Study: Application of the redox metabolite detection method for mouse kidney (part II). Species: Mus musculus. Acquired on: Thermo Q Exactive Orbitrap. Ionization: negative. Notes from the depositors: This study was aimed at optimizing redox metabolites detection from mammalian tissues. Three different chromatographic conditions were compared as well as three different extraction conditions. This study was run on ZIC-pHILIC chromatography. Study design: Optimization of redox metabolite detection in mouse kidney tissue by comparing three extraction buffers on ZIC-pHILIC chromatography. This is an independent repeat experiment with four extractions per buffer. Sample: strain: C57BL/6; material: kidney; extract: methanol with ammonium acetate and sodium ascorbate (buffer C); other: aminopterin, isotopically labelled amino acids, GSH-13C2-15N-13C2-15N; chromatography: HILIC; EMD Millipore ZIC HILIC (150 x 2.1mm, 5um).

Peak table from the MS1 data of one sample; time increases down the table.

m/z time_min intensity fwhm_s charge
275.125 9.35 1.4e5 9 -
295.032 9.35 1.2e5 6 -
278.002 9.35 1.1e5 14 -
250.068 9.35 1.1e5 4 -
236.023 9.35 1.1e5 3 -
300.120 9.35 9.6e4 4 -
374.054 9.35 9.6e4 12 -
394.064 9.35 9.4e4 6 -
343.076 9.35 8.9e4 10 -
224.083 9.35 8.4e4 4 -
695.135 9.35 8.3e4 13 -
317.032 9.35 7.8e4 4 -
339.200 9.35 7.5e4 4 -
409.008 9.35 7.4e4 4 -
188.057 9.37 3.8e5 13 -
167.044 9.37 3.0e5 7 -
682.132 9.37 2.1e5 15 -
299.100 9.37 1.7e5 10 -
175.043 9.37 1.7e5 6 -
476.066 9.37 1.4e5 13 -
346.561 9.37 1.3e5 11 -
395.561 9.37 1.1e5 4 -
340.560 9.37 1.0e5 4 -
305.135 9.37 9.9e4 7 -
109.041 9.37 8.7e4 6 -
357.090 9.37 8.4e4 7 -
239.060 9.37 7.9e4 4 -
395.065 9.37 7.6e4 15 -
380.074 9.37 7.5e4 4 -
372.087 9.39 1.4e5 10 1
101.061 9.39 3.2e5 151 -
340.127 9.39 2.1e5 13 -
113.036 9.39 2.0e5 10 -
684.088 9.39 1.9e5 12 -
144.976 9.39 1.5e5 86 -
188.104 9.39 1.4e5 7 -
387.068 9.39 1.2e5 9 -
312.937 9.39 1.2e5 11 -
187.109 9.42 3.7e5 13 -
121.041 9.42 3.5e5 43 -
166.054 9.42 2.0e5 29 -
336.069 9.42 1.1e5 11 -
253.217 9.42 1.1e5 7 -
154.999 9.42 9.5e4 31 -
370.060 9.42 9.2e4 11 -
279.233 9.42 8.7e4 4 -
341.109 9.44 2.0e5 14 -
296.942 9.44 1.8e5 15 -
116.960 9.44 1.6e5 22 -
265.083 9.44 9.3e4 9 -
449.108 9.44 9.0e4 8 -
300.120 9.44 7.8e4 4 -
152.981 9.44 7.6e4 10 -
231.099 9.47 3.6e5 12 1
291.029 9.47 3.0e5 19 -
223.109 9.47 2.0e5 11 -
267.099 9.47 1.5e5 12 -
337.089 9.47 1.4e5 18 -
153.036 9.47 1.4e5 6 -
174.963 9.47 8.1e4 7 -
340.069 9.47 7.9e4 10 -
361.996 9.47 7.5e4 4 -
169.087 9.47 7.2e4 7 -
78.959 9.49 2.2e5 4 -
453.074 9.49 2.1e5 10 1
172.958 9.49 1.4e5 27 -
504.091 9.49 1.3e5 10 1
353.046 9.49 1.3e5 7 -
143.046 9.49 1.0e5 16 -
520.086 9.49 9.8e4 9 -
344.024 9.49 9.7e4 3 -
358.128 9.49 7.3e4 12 -
221.182 9.49 7.3e4 6 -
309.081 9.51 1.8e5 12 -
482.108 9.51 7.3e4 13 -
370.137 9.52 1.3e5 12 1
129.541 9.52 1.1e5 12 -
299.136 9.52 9.7e4 12 -
169.992 9.52 8.8e4 13 -
156.943 9.52 8.1e4 6 -
153.533 9.52 7.7e4 9 -
149.097 9.52 7.5e4 13 -
288.066 9.52 7.4e4 13 -
635.145 9.54 1.8e5 9 1
272.089 9.54 2.8e5 14 1
352.053 9.54 2.4e5 12 -
613.163 9.54 1.7e5 9 1
293.043 9.54 1.4e5 10 -
200.056 9.54 1.3e5 15 -
356.976 9.54 9.4e4 12 -
135.945 9.54 8.6e4 12 -
304.115 9.54 8.1e4 12 -
345.088 9.54 7.5e4 12 -
261.109 9.57 5.3e5 15 1
217.083 9.57 4.5e5 15 -
274.950 9.57 3.2e5 19 -
344.061 9.57 2.0e5 11 -
527.082 9.57 1.9e5 15 -
382.063 9.57 1.4e5 24 -
130.999 9.57 1.4e5 16 -
497.163 9.57 1.3e5 10 -
208.046 9.57 1.1e5 13 -
135.541 9.57 9.8e4 9 -
380.063 9.57 9.6e4 10 -
372.971 9.57 8.1e4 12 -
410.099 9.57 7.9e4 9 -
498.104 9.59 2.8e5 12 1
366.069 9.59 2.7e5 21 -
543.078 9.59 1.9e5 11 1
440.052 9.59 1.9e5 8 -
499.070 9.59 1.5e5 15 -
237.125 9.59 1.5e5 59 -
322.134 9.59 1.3e5 11 -
403.149 9.59 1.1e5 11 -
133.087 9.59 1.1e5 31 -
406.149 9.59 1.0e5 9 -
497.094 9.59 9.6e4 8 -
110.025 9.59 8.7e4 12 -
418.070 9.61 1.2e5 10 1
131.035 9.62 5.3e5 19 -
95.980 9.62 3.9e5 282 -
382.101 9.62 2.6e5 12 1
80.965 9.62 2.2e5 34 -
184.002 9.62 1.7e5 16 -
177.041 9.62 1.4e5 13 -
315.069 9.62 1.3e5 11 -
297.047 9.62 1.1e5 31 -
164.057 9.62 9.3e4 16 -
234.991 9.62 9.3e4 4 -
406.003 9.62 8.1e4 4 -
225.099 9.64 7.3e5 12 -
521.133 9.64 7.0e5 8 1
76.970 9.64 5.7e5 313 -
277.057 9.64 3.5e5 16 1
321.047 9.64 2.8e5 17 1
285.002 9.64 2.8e5 8 -
331.046 9.64 2.6e5 10 1
330.131 9.64 2.6e5 10 -
350.073 9.64 2.4e5 11 -
232.083 9.64 2.2e5 10 -
103.999 9.64 2.1e5 42 -
166.029 9.64 2.0e5 13 -
323.062 9.64 2.0e5 7 -
543.114 9.64 1.9e5 7 -
316.085 9.64 1.7e5 10 1
291.084 9.64 1.6e5 34 -
256.236 9.64 1.3e5 7 -
293.052 9.64 1.3e5 22 -
287.018 9.64 1.2e5 4 -
405.066 9.64 1.2e5 12 -
191.056 9.64 1.1e5 12 -
244.046 9.64 1.0e5 6 -
463.044 9.64 9.6e4 10 -
231.008 9.64 9.3e4 19 -
360.056 9.64 9.1e4 12 -
262.057 9.64 9.0e4 10 -
294.083 9.64 8.6e4 9 -
266.940 9.64 8.3e4 6 -
334.126 9.64 8.0e4 9 -
224.083 9.64 8.0e4 7 -
412.064 9.64 7.9e4 6 -
361.046 9.64 7.8e4 10 -
254.015 9.64 7.7e4 10 -
380.095 9.64 7.6e4 6 -
271.061 9.64 7.3e4 4 -
280.021 9.66 4.0e5 9 -
202.004 9.66 3.5e5 18 -
337.063 9.66 2.9e5 10 -
188.963 9.66 2.5e5 10 -
130.051 9.66 2.5e5 13 -
348.024 9.66 2.5e5 5 -
380.048 9.66 2.3e5 22 -
292.014 9.66 1.9e5 15 -
247.039 9.66 1.7e5 9 -
160.025 9.66 1.5e5 27 -
566.107 9.66 1.4e5 6 -
210.911 9.66 1.3e5 7 -
468.130 9.66 1.3e5 10 -
318.023 9.66 1.2e5 7 -
149.034 9.66 1.2e5 15 -
226.039 9.66 1.2e5 7 -
251.004 9.66 1.2e5 4 -
250.020 9.66 1.1e5 4 -
206.025 9.66 9.7e4 6 -
249.019 9.66 9.0e4 10 -
259.094 9.66 9.0e4 6 -
454.169 9.66 8.2e4 3 -
440.155 9.66 7.4e4 9 -
560.083 9.68 4.9e5 11 1
331.055 9.68 1.3e5 11 -
338.073 9.69 7.5e5 12 1
423.031 9.69 6.1e5 13 1
258.038 9.69 4.4e5 10 -
218.031 9.69 4.4e5 61 -
152.060 9.69 3.4e5 12 -
335.074 9.69 3.2e5 9 -
308.118 9.69 2.6e5 9 1
268.050 9.69 2.6e5 18 -
201.982 9.69 2.3e5 9 -
264.109 9.69 2.2e5 14 -
326.041 9.69 2.1e5 9 -
627.125 9.69 2.1e5 9 -
231.051 9.69 1.9e5 15 -
157.087 9.69 1.7e5 43 -
279.537 9.69 1.7e5 10 -
162.041 9.69 1.6e5 34 -
313.004 9.69 1.6e5 7 -
187.025 9.69 1.5e5 16 -
292.068 9.69 1.4e5 17 -
250.039 9.69 1.3e5 4 -
561.113 9.69 1.3e5 4 -
233.041 9.69 1.2e5 4 -
349.019 9.69 1.1e5 7 -
303.012 9.69 1.1e5 7 -
390.982 9.69 1.0e5 10 -
419.108 9.69 1.0e5 7 -
321.066 9.69 9.8e4 4 -
295.032 9.69 9.7e4 4 -
322.079 9.69 9.5e4 9 -
327.047 9.69 9.5e4 13 -
265.148 9.69 9.5e4 6 -
584.099 9.69 8.6e4 6 -
311.169 9.69 8.5e4 28 -
425.004 9.69 7.8e4 4 -
270.006 9.69 7.8e4 13 -
107.050 9.69 7.5e4 7 -
399.048 9.69 7.4e4 4 -
568.085 9.69 7.2e4 6 -
451.087 9.71 4.2e5 9 -
361.102 9.71 4.6e5 10 1
245.971 9.71 4.1e5 12 -
247.094 9.71 2.0e5 16 -
206.031 9.71 1.9e5 18 -
138.020 9.71 1.4e5 19 -
276.073 9.71 1.4e5 12 -
243.027 9.71 1.1e5 4 -
247.046 9.71 9.0e4 15 -
152.996 9.71 8.9e4 16 -
415.147 9.71 7.9e4 16 -
361.156 9.71 7.3e4 4 -
435.079 9.74 5.9e5 15 -
301.066 9.74 4.2e5 9 1
522.171 9.74 3.6e5 9 1
183.971 9.74 3.3e5 13 -
103.004 9.74 2.1e5 51 -
406.076 9.74 2.1e5 6 -
224.024 9.74 1.4e5 11 -
335.004 9.74 1.3e5 9 -
313.974 9.74 1.2e5 9 -
351.094 9.74 1.2e5 10 -
301.966 9.74 8.9e4 13 -
100.040 9.74 8.8e4 12 -
566.151 9.74 8.8e4 6 -
239.060 9.74 7.8e4 6 -
336.999 9.74 7.4e4 4 -
329.112 9.76 6.9e5 9 1
146.041 9.76 6.7e5 6 -
260.089 9.76 4.5e5 12 -
261.073 9.76 3.5e5 11 1
319.079 9.76 2.8e5 26 -
132.025 9.76 2.2e5 6 -
264.161 9.76 2.2e5 12 -
132.035 9.76 2.1e5 6 -
313.058 9.76 1.9e5 9 -
186.026 9.76 1.8e5 16 -
308.063 9.76 1.3e5 10 -
123.902 9.76 1.2e5 18 -
155.108 9.76 8.6e4 6 -
475.146 9.76 8.2e4 4 -
391.085 9.76 8.2e4 13 -
499.142 9.76 7.9e4 6 -
325.185 9.76 7.5e4 4 -
372.042 9.76 7.5e4 12 -
399.059 9.76 7.5e4 9 -
290.034 9.76 7.4e4 13 -
234.026 9.76 7.2e4 7 -
580.048 9.78 8.4e4 10 -
236.031 9.79 5.6e5 16 -
612.173 9.79 2.6e5 7 1
218.067 9.79 2.3e5 18 -
353.060 9.79 2.3e5 13 -
215.046 9.79 2.0e5 15 -
129.056 9.79 1.8e5 40 -
347.087 9.79 1.7e5 9 -
398.119 9.79 1.6e5 8 -
235.171 9.79 1.6e5 8 -
140.012 9.79 1.4e5 15 -
344.076 9.79 1.4e5 16 -
436.082 9.79 1.4e5 10 -
242.078 9.79 1.1e5 10 -
118.999 9.79 9.2e4 10 -
116.047 9.81 7.5e5 19 -
114.020 9.81 4.2e5 16 -
214.060 9.81 3.6e5 10 -
369.068 9.81 2.8e5 11 -
154.028 9.81 2.5e5 12 -
207.956 9.81 2.3e5 17 -
112.988 9.81 2.2e5 21 -
267.072 9.81 1.3e5 16 -
331.126 9.81 1.1e5 15 -
352.071 9.81 8.3e4 6 -
340.042 9.81 7.3e4 9 -
278.529 9.84 7.1e5 10 2
269.089 9.84 2.7e5 9 1
194.013 9.84 2.2e5 10 -
318.060 9.84 2.1e5 9 1
156.030 9.84 1.9e5 16 -
299.113 9.84 1.7e5 7 -
324.058 9.84 1.4e5 8 -
251.079 9.84 1.4e5 10 -
337.079 9.84 1.1e5 13 -
123.993 9.84 1.1e5 12 -
231.956 9.84 1.1e5 10 -
530.152 9.84 1.1e5 3 -
144.030 9.84 8.7e4 20 -
118.051 9.84 8.4e4 6 -
275.041 9.84 8.4e4 19 -
427.125 9.84 8.0e4 7 -
233.042 9.84 7.7e4 4 -
98.025 9.84 7.5e4 12 -
142.051 9.84 7.5e4 10 -
321.058 9.84 7.5e4 4 -
250.145 9.84 7.3e4 10 -
160.062 9.86 6.4e5 13 -
161.046 9.86 6.1e5 16 -
315.097 9.86 5.7e5 8 1
152.012 9.86 5.3e5 13 -
287.050 9.86 3.6e5 8 -
95.962 9.86 2.2e5 13 -
167.035 9.86 1.8e5 17 -
569.130 9.86 1.7e5 7 -
248.518 9.86 1.5e5 11 -
187.988 9.86 1.3e5 12 -
272.054 9.86 8.4e4 11 -
509.092 9.86 8.0e4 7 -
365.125 9.86 8.0e4 6 -
320.988 9.88 1.3e5 12 -
88.040 9.89 7.4e5 16 -
300.049 9.89 7.2e5 24 1
205.961 9.89 5.6e5 17 -
174.089 9.89 4.8e5 18 -
257.126 9.89 3.3e5 15 1
137.041 9.89 3.2e5 13 -
337.042 9.89 2.9e5 37 -
250.093 9.89 2.9e5 10 -
168.043 9.89 2.2e5 12 -
280.036 9.89 2.0e5 9 -
133.027 9.89 1.9e5 15 -
283.105 9.89 1.8e5 13 1
487.110 9.89 1.5e5 7 -
560.070 9.89 1.4e5 9 1
498.044 9.89 1.4e5 9 -
226.049 9.89 1.3e5 8 -
182.964 9.89 1.0e5 12 -
102.028 9.89 9.0e4 6 -
497.226 9.89 8.5e4 9 -
392.097 9.89 7.7e4 6 -
326.026 9.90 3.0e5 9 -
131.083 9.91 4.0e5 14 -
132.036 9.91 3.2e5 4 -
171.014 9.91 3.1e5 10 -
343.092 9.91 2.2e5 13 -
410.099 9.91 1.1e5 7 -
191.997 9.91 1.0e5 14 -
346.040 9.91 9.9e4 4 -
444.068 9.91 7.4e4 4 -
290.100 9.93 6.8e5 13 1
365.003 9.93 2.4e5 8 -
526.086 9.93 1.7e5 9 -
374.086 9.93 1.6e5 16 -
355.053 9.93 1.2e5 10 -
546.099 9.93 1.1e5 11 -
113.024 9.93 9.5e4 7 -
274.003 9.93 8.1e4 10 -
192.988 9.96 5.7e5 12 -
216.135 9.96 1.8e5 12 -
386.980 9.96 9.1e4 8 -
189.004 9.96 8.5e4 9 -
362.050 9.96 7.2e4 7 -
401.027 9.98 4.5e5 9 -
537.015 9.98 8.6e4 8 -
84.009 9.98 6.7e5 77 -
390.037 9.98 5.1e5 24 -
191.010 9.98 2.6e5 20 -
127.999 9.98 2.1e5 26 -
248.984 9.98 2.0e5 11 -
397.130 9.98 1.8e5 17 -
371.020 9.98 1.8e5 9 -
385.016 9.98 1.5e5 10 -
326.111 9.98 1.4e5 10 -
194.906 9.98 1.3e5 15 -
402.988 9.98 1.1e5 8 -
271.932 9.98 1.0e5 7 -
447.959 9.98 1.0e5 13 -
468.052 9.98 9.4e4 9 -
495.603 9.98 9.2e4 12 -
341.109 9.98 8.7e4 13 -
389.030 9.98 8.2e4 7 -
260.024 9.98 8.2e4 5 -
312.937 9.98 7.7e4 9 -
